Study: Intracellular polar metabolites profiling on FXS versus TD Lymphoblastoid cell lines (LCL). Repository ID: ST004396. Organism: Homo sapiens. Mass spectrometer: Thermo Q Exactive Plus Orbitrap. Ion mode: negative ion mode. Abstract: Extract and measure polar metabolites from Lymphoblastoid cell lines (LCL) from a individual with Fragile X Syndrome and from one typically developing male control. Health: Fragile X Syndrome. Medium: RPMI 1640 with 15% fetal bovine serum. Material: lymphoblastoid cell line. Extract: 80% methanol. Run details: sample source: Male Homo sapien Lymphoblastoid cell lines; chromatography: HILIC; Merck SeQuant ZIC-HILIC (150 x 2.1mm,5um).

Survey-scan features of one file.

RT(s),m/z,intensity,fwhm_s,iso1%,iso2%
12,123.044,8.6e5,9,-,-
17,106.040,5.9e6,9,-,-
17,132.056,1.4e6,22,-,-
17,91.029,5.9e5,9,-,-
20,166.053,6.4e5,7,-,-
30,106.040,5.0e6,28,-,-
30,166.053,6.6e5,13,-,-
30,91.029,6.0e5,12,-,-
34,84.008,4.9e5,16,-,-
36,94.979,8.2e5,26,-,-
40,143.107,4.1e5,22,-,-
41,89.023,1.2e6,227,-,-
41,84.008,5.0e5,13,-,-
46,166.053,7.1e5,13,-,-
46,91.029,5.0e5,6,-,-
53,106.040,3.9e6,7,-,-
56,94.979,8.5e5,26,-,-
56,84.008,4.6e5,7,-,-
57,132.056,1.1e6,16,-,-
57,123.044,9.3e5,71,-,-
57,91.029,7.0e5,16,-,-
62,166.053,6.9e5,22,-,-
65,109.039,1.5e6,22,-,-
65,132.056,1.4e6,7,-,-
65,148.051,5.1e5,29,-,-
65,92.024,4.8e5,9,-,-
69,73.028,4.4e5,16,-,-
70,121.028,6.3e5,73,-,-
76,109.039,1.4e6,10,-,-
78,157.122,4.9e6,30,-,-
82,148.051,5.3e5,10,-,-
82,120.056,5.3e5,74,-,-
82,92.024,5.2e5,20,-,-
82,123.055,4.3e5,26,-,-
86,132.056,1.2e6,12,-,-
92,123.044,8.9e5,6,-,-
92,91.029,6.8e5,30,-,-
92,92.024,4.7e5,6,-,-
94,84.008,5.1e5,19,-,-
99,121.028,6.2e5,20,-,-
